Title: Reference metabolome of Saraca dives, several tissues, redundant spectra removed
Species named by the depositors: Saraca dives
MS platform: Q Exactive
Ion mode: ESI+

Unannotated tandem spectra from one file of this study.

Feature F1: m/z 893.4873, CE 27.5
+++ over 30%: 723.3931
++ 5 to 30%: 67.0551 109.1015 413.1786 551.2819 724.3959 893.4849
+ up to 5%: 69.0343 73.0295 79.0550 81.0340 81.0706 85.0291 91.0549 93.0703 97.0291 105.0703 243.0841 333.2054 541.2280 751.4226 779.4250

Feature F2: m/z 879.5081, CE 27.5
+++ over 30%: 793.4349 879.5054
++ 5 to 30%: 67.0538 79.0536 81.0691 91.0533 93.0689 465.2101 569.2937 794.4404 861.4964
+ up to 5%: 61.0281 69.0694 73.0278 85.0276 95.0846 97.0274 105.0686 107.0844 243.0841 351.2141 781.4371

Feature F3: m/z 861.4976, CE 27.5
+++ over 30%: 775.4239 861.4907
++ 5 to 30%: 79.0528 81.0683 85.0268 91.0524 93.0680 97.0264 184.0699 243.0839 465.2097 551.2833 776.4263 843.4878
+ up to 5%: 67.0531 67.0572 73.0271 79.0580 81.0738 105.0676 107.0834 763.4188

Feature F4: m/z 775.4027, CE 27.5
+++ over 30%: 775.4030
+ up to 5%: 55.0551 57.0345 57.0709 67.0551 79.0551 81.0705 91.0549 93.0707 95.0862 105.0703 107.0861 109.1018 119.0854 123.0447 215.0349 335.2598 336.2606 445.1635 463.1768 542.3461 551.2697

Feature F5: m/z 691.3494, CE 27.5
+++ over 30%: 622.2789
++ 5 to 30%: 67.0552 79.0551 81.0706 95.0862 447.2195 475.2133 519.4052 535.2344
+ up to 5%: 57.0708 91.0549 93.0704 105.0703 433.2021 476.2178 503.2045 562.2578 563.2703 590.2535 593.4564 623.2807 691.3417

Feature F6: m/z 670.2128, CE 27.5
+++ over 30%: 123.0443 151.0390 219.1016
++ 5 to 30%: 163.0390 177.0547 220.1050
+ up to 5%: 79.0548 81.0706 109.0288 147.0443 149.0598 152.0426 153.0184 165.0549 177.0906 189.0545 231.1014 353.1387

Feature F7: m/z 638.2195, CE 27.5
+++ over 30%: 160.0507 192.0769
+ up to 5%: 132.0558

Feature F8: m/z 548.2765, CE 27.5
+++ over 30%: 548.2742
++ 5 to 30%: 404.1948 418.2131 432.1834 434.2425 446.2005 460.2181 461.2296 462.2374
+ up to 5%: 389.1738 402.1830 403.1905 416.2036 417.2090 419.2194 431.1849 433.2415 445.1917 447.2129 474.2372 475.2485 520.2786

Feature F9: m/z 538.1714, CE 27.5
+++ over 30%: 70.0660 177.0548 538.1712
++ 5 to 30%: 123.0443 149.0599 153.0184 481.1136
+ up to 5%: 68.9979 107.0495 121.0653 135.0443 147.0442 161.0602 165.0547 189.0549 234.1121 311.0915 329.1023

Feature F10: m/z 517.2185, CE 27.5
+++ over 30%: 151.0391 219.1017
++ 5 to 30%: 123.0443 147.0443 165.0548 371.1492
+ up to 5%: 81.0705 84.0449 109.0285 109.1015 119.0493 130.0503 139.0391 147.0766 149.0598 163.0387 177.0548 303.0851

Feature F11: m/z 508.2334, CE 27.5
+++ over 30%: 151.0391 219.1017
++ 5 to 30%: 123.0443 147.0441 165.0548 339.1340 367.1291 371.1491
+ up to 5%: 81.0707 109.1014 119.0495 121.0650 135.0445 139.0392 163.0396 177.0548 303.0869 327.1337

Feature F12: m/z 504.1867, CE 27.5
+++ over 30%: 151.0392 219.1018
++ 5 to 30%: 70.9023 70.9057 123.0444 147.0441 148.0477 152.0427 177.0554 220.1046 303.0853 401.0017
+ up to 5%: 67.0553 79.9439 81.0708 90.8643 119.0177 155.9256 191.1044 415.8238

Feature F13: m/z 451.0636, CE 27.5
+++ over 30%: 91.0556 119.0189 145.0277 147.0437 149.1667 157.0348 169.0349 171.0501 175.0458 177.0543 187.0456 203.0392 235.0684 237.0615 257.0476 277.0783 419.1050 433.0459

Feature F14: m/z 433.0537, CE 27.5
+++ over 30%: 257.0063 433.0537
++ 5 to 30%: 169.0357 276.3023 404.4085

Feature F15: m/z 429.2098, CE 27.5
+++ over 30%: 429.2100
+ up to 5%: 70.0659 73.0474 85.0288 91.0578 136.0391 139.0389 147.0448 163.0392 177.0546 291.1443 359.0285

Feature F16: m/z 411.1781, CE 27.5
+++ over 30%: 411.1769
++ 5 to 30%: 98.9758 110.9759 139.0391 237.0287
+ up to 5%: 70.0660 78.9721 79.0547 111.0449 128.9860 140.0419 150.0775 161.0592 177.0536 180.0776 219.0190 252.2625 266.1639 285.1376

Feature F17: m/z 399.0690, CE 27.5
+++ over 30%: 56.0503 85.0289 97.0290 136.0618 250.0937 339.0963 399.0695
++ 5 to 30%: 101.0086 162.9286 307.0299

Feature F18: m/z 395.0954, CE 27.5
+++ over 30%: 395.0951
++ 5 to 30%: 69.9437 69.9479
+ up to 5%: 193.0285 195.0115 223.8399 319.3368

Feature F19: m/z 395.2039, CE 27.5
+++ over 30%: 395.2042
+ up to 5%: 71.0255 93.0705 105.0701 302.1752 334.2018 364.7169 365.2200

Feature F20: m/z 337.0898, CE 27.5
+++ over 30%: 337.0896
+ up to 5%: 71.1455 135.3213 242.2778 311.6987

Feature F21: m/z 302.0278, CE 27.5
+++ over 30%: 100.0763 129.0511 152.0699 186.0603 195.0617 212.0892 284.0709 302.0268
++ 5 to 30%: 82.0655 100.0251 105.9713 124.9868 142.0353 151.9364 219.1142 240.0718 256.0774 300.1451

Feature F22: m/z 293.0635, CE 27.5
+++ over 30%: 293.0628
++ 5 to 30%: 104.1071 118.0864 119.0896 143.0194 157.0349 161.0303 206.9939 264.7790

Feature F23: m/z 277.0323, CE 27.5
+++ over 30%: 101.0089 119.0192 143.0192 157.0348 161.0296 175.0457 185.0297 235.0670
++ 5 to 30%: 82.9983 113.0087 115.0241 121.0166 131.0193 133.0346 142.0112 145.0350 156.0266 159.0145 169.0346 187.0453 199.0452 203.0400

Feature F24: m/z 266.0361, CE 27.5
+++ over 30%: 261.0271
++ 5 to 30%: 101.0089 119.0193 158.9989 171.0504 177.0097 189.0611 201.0093 219.0202 243.0198 243.0377
+ up to 5%: 107.0347 129.0400 140.9888 153.0398 155.0554 169.0348 181.0345 197.0295 199.0454 215.0401 217.0397

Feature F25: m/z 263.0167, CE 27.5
+++ over 30%: 63.5761 70.7767 77.8229 131.2853 145.7739 161.0293 225.6880 263.0180

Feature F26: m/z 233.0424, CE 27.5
+++ over 30%: 84.0815 144.1021
++ 5 to 30%: 69.7331 98.2085
+ up to 5%: 79.7652 229.5253

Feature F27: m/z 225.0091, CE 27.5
+++ over 30%: 101.0089 119.0192 177.0096 219.0201
++ 5 to 30%: 82.9983 137.0295 140.9884 158.9990 182.9990 201.0092 217.0408 220.0212
+ up to 5%: 116.9887 134.9991 142.0349 161.0292 175.0304 178.0106 193.0412 225.0102

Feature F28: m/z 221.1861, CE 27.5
+++ over 30%: 104.1075
+ up to 5%: 60.0817

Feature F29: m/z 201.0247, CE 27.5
+++ over 30%: 101.0089 119.0193 131.0192 201.0247
++ 5 to 30%: 82.9984 113.0089 133.0348 137.0298 145.0349 149.0297 173.0298 191.0404
+ up to 5%: 115.0243 120.0205 142.0352 151.0455 161.0294

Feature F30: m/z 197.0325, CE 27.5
+++ over 30%: 70.5490 74.3347 77.2285 182.4808
++ 5 to 30%: 54.1632 54.2785 102.1832 104.3124 131.0191

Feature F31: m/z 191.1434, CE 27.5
+++ over 30%: 160.0504
+ up to 5%: 132.0557

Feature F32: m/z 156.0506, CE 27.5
+++ over 30%: 119.0193 129.9941 132.0507 132.9583 133.0347 138.9992 147.0377 150.0612 150.9689
++ 5 to 30%: 70.9587 72.9379 101.0088 111.9848 114.0403 115.0244 133.0170 133.0517 137.0296 142.0005 151.0054 151.0452 156.0505

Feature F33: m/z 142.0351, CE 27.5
+++ over 30%: 96.0450 119.0193
++ 5 to 30%: 53.0395 68.0503 97.0292 101.0089
+ up to 5%: 55.0186 95.0133 106.0288 124.0396 137.0299 142.0350

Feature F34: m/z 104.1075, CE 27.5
+++ over 30%: 60.0817 104.1075
++ 5 to 30%: 58.0660
+ up to 5%: 59.0739

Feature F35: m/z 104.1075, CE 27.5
+++ over 30%: 60.0817 104.1075
+ up to 5%: 58.0660 59.0739

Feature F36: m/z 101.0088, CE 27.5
+++ over 30%: 101.0089
++ 5 to 30%: 71.0905 82.9984 83.0150
